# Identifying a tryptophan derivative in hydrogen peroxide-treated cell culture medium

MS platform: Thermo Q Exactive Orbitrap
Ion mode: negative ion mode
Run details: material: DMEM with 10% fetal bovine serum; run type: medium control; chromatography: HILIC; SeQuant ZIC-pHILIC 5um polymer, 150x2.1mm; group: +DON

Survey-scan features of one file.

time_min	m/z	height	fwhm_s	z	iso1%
5.14	238.1088	1.8e4	36	-	-
5.18	168.9986	2.4e4	19	-	-
5.18	83.0377	2.0e4	44	-	-
5.21	107.0155	6.4e4	10	-	-
5.21	213.0116	3.2e4	31	-	-
5.21	93.0277	2.5e4	12	-	-
5.23	94.9631	3.7e4	11	-	-
5.27	177.9994	5.2e4	21	-	-
5.27	150.0551	2.4e4	21	-	-
5.30	168.0658	1.9e5	17	1	8
5.30	85.0284	1.6e5	29	-	-
5.30	135.9865	2.6e4	14	-	-
5.30	151.0061	1.7e4	15	-	-
5.39	106.0199	1.5e5	11	-	-
5.39	107.0149	5.6e4	11	-	-
5.39	94.9625	3.9e4	19	-	-
5.42	229.1442	2.6e4	22	-	-
5.42	134.9940	2.0e4	11	-	-
5.42	140.9772	2.0e4	11	-	-
5.44	68.9946	2.6e4	13	-	-
5.44	164.0345	2.0e4	17	-	-
5.44	154.9415	1.7e4	26	-	-
5.46	121.0284	7.2e4	83	-	-
5.46	154.0136	4.2e4	17	-	-
5.46	114.9367	3.5e4	8	-	-
5.46	137.0234	2.1e4	86	-	-
5.53	143.0353	4.4e4	12	-	-
5.56	106.0204	1.3e5	15	-	-
5.56	121.0521	1.9e4	14	-	-
5.58	165.9780	4.3e4	14	-	-
5.58	204.0661	3.8e4	21	-	-
5.60	206.0099	6.0e4	21	-	-
5.60	250.9954	3.7e4	21	-	-
5.60	143.0353	3.5e4	14	-	-
5.60	91.0056	1.8e4	28	-	-
5.62	184.9672	5.2e4	12	-	-
5.62	289.1017	4.9e4	32	-	-
5.62	119.0351	3.3e4	5	-	-
5.62	250.0002	3.2e4	19	-	-
5.62	179.0342	2.5e4	19	-	-
5.62	355.0257	2.2e4	12	-	-
5.62	311.9750	2.1e4	15	-	-
5.62	284.2677	1.7e4	49	-	-
5.62	220.1784	1.7e4	59	-	-
5.64	135.9886	4.9e4	19	-	-
5.64	417.9610	3.3e4	12	-	-
5.64	167.0165	3.2e4	15	-	-
5.64	333.0918	2.8e4	29	-	-
5.64	271.9824	2.5e4	21	-	-
5.64	172.0971	2.2e4	33	-	-
5.64	340.9825	2.1e4	14	-	-
5.64	341.9800	2.0e4	22	-	-
5.64	136.9904	1.8e4	18	-	-
5.67	106.0599	1.2e5	18	-	-
5.83	128.9408	2.4e4	16	-	-
5.85	91.0388	4.0e4	5	-	-
5.87	266.0895	2.6e4	19	-	-
5.87	119.1512	2.2e4	15	-	-
5.90	216.9896	1.7e4	8	-	-
5.92	119.0352	3.4e4	18	-	-
5.92	242.0126	2.1e4	11	-	-
5.94	351.1024	4.2e4	12	-	-
5.94	309.9850	4.0e4	20	-	-
5.94	229.1343	3.5e4	32	-	-
5.94	151.9836	3.1e4	19	-	-
5.94	303.1101	2.7e4	27	-	-
5.94	240.0852	2.3e4	24	-	-
5.94	158.0006	2.2e4	17	-	-
5.94	153.9935	2.0e4	20	-	-
5.94	329.0856	1.8e4	15	-	-
5.94	392.0694	1.7e4	13	-	-
5.94	291.0216	1.7e4	9	-	-
5.96	259.1200	8.9e4	26	1	12
5.96	219.1063	7.3e4	25	-	-
5.96	305.9778	5.0e4	15	-	-
5.96	104.0165	4.4e4	17	-	-
5.96	281.0991	3.8e4	26	-	-
5.96	116.9275	3.6e4	164	-	-
5.96	134.0072	1.9e4	16	-	-
5.96	373.0844	1.8e4	13	-	-
5.96	113.0233	1.7e4	31	-	-
5.98	106.0602	1.4e5	12	-	-
5.98	107.0558	5.1e4	12	-	-
5.98	94.9967	4.1e4	9	-	-
6.05	188.0571	1.8e5	27	-	-
6.05	185.0826	1.7e5	25	-	-
6.05	210.0780	1.7e5	38	-	-
6.05	212.0937	1.7e5	35	-	-
6.05	174.0777	1.6e5	32	1	11
6.05	135.0302	1.6e5	24	-	-
6.05	211.0732	1.6e5	16	-	-
6.05	191.0931	1.6e5	40	-	-
6.05	173.0461	1.5e5	24	-	-
6.05	119.0604	1.5e5	32	-	-
6.05	214.0730	1.5e5	42	1	13
6.05	201.0776	1.5e5	32	-	-
6.05	228.0887	1.4e5	32	-	-
6.05	183.0669	1.4e5	33	-	-
6.05	148.0618	1.4e5	35	-	-
6.05	146.0350	1.3e5	25	-	-
6.05	137.0458	1.3e5	24	-	-
6.05	243.0997	1.3e5	38	-	-
6.05	164.0820	1.3e5	42	-	-
6.05	93.0084	1.3e5	24	-	-
6.05	203.0933	1.3e5	33	-	-
6.05	135.0553	1.3e5	42	-	-
6.05	151.0615	1.2e5	36	-	-
6.05	125.0346	1.2e5	42	-	-
6.05	98.0349	1.1e5	7	-	-
6.05	120.0192	1.1e5	16	-	-
6.05	104.0243	1.1e5	23	-	-
6.05	199.0731	1.1e5	33	-	-
6.05	140.0455	1.1e5	24	-	-
6.05	229.0839	1.1e5	35	-	-
6.05	196.0622	1.1e5	38	-	-
6.05	166.0612	1.1e5	37	-	-
6.05	237.0891	1.1e5	23	-	-
6.05	176.0569	1.0e5	35	-	-
6.05	188.0935	1.0e5	35	-	-
6.05	143.0353	1.0e5	20	-	-
6.05	200.0571	9.8e4	31	-	-
6.05	156.0558	9.7e4	33	-	-
6.05	119.0352	9.6e4	21	-	-
6.05	158.0714	9.6e4	43	-	-
6.05	230.1044	9.6e4	38	-	-
6.05	155.0354	9.2e4	7	-	-
6.05	67.0290	9.1e4	25	-	-
6.05	176.0821	9.0e4	33	-	-
6.05	119.0240	8.7e4	38	-	-
6.05	169.0511	8.7e4	21	-	-
6.05	189.0887	8.6e4	42	-	-
6.05	227.1047	8.4e4	32	-	-
6.05	123.0665	8.4e4	31	-	-
6.05	164.0569	8.2e4	44	-	-
6.05	146.0462	8.0e4	31	-	-
6.05	193.0724	7.9e4	57	-	-
6.05	255.0999	7.8e4	42	-	-
6.05	164.0457	7.3e4	19	-	-
6.05	179.0568	7.1e4	32	-	-
6.05	241.0841	7.1e4	31	-	-
6.05	94.0400	7.1e4	24	-	-
6.05	205.0725	7.1e4	38	-	-
6.05	139.0503	7.1e4	50	-	-
6.05	89.0135	7.0e4	25	-	-
6.05	170.0464	7.0e4	20	-	-
6.05	223.0733	6.8e4	37	-	-
6.05	191.0568	6.8e4	39	-	-
6.05	142.0401	6.6e4	39	-	-
6.05	180.0771	6.3e4	28	-	-
6.05	178.0726	6.2e4	38	-	-
6.05	139.0615	6.2e4	32	-	-
6.05	215.0935	6.1e4	7	-	-
6.05	197.0574	6.1e4	21	-	-
6.05	182.0465	6.0e4	32	-	-
6.05	217.0838	6.0e4	37	-	-
6.05	251.1049	5.9e4	17	-	-
6.05	224.0938	5.9e4	35	-	-
6.05	94.0036	5.9e4	7	-	-
6.05	197.0826	5.8e4	8	-	-
6.05	178.0614	5.8e4	32	-	-
6.05	152.0819	5.8e4	24	-	-
6.05	242.1045	5.8e4	42	-	-
6.05	154.0612	5.5e4	36	-	-
6.05	226.0842	5.5e4	25	-	-
6.05	168.0770	5.3e4	28	-	-
6.05	220.0836	5.3e4	34	-	-
6.05	141.0660	5.2e4	50	-	-
6.05	137.0710	5.2e4	40	-	-
6.05	199.0620	5.2e4	35	-	-
6.05	207.0882	5.2e4	37	-	-
6.05	231.0996	5.0e4	44	-	-
6.05	240.1000	4.9e4	24	-	-
6.05	174.0413	4.7e4	31	-	-
6.05	215.0681	4.4e4	19	-	-
6.05	214.1093	4.3e4	32	-	-
6.05	219.0883	4.3e4	21	-	-
6.05	158.0351	4.2e4	19	-	-
6.05	176.0933	4.2e4	32	-	-
6.05	282.1110	4.2e4	34	-	-
6.05	179.0930	4.2e4	42	-	-
6.05	226.0731	4.1e4	36	-	-
6.05	181.0723	4.1e4	31	-	-
6.05	215.1045	4.1e4	28	-	-
6.05	213.0777	4.0e4	33	-	-
6.05	264.1003	4.0e4	23	-	-
6.05	93.0448	3.9e4	29	-	-
6.05	165.0410	3.8e4	31	-	-
6.05	218.0679	3.7e4	37	-	-
6.05	199.0984	3.7e4	6	-	-
6.05	253.0842	3.6e4	35	-	-
6.05	185.0574	3.6e4	24	-	-
6.05	203.0680	3.6e4	23	-	-
6.05	238.0843	3.6e4	42	-	-
6.05	267.1000	3.5e4	16	-	-
6.05	105.9807	3.5e4	12	-	-
6.05	212.0573	3.5e4	17	-	-
6.05	250.0845	3.3e4	16	-	-
6.05	227.0683	3.3e4	36	-	-
6.05	185.0462	3.2e4	37	-	-
6.05	268.0952	3.1e4	32	-	-
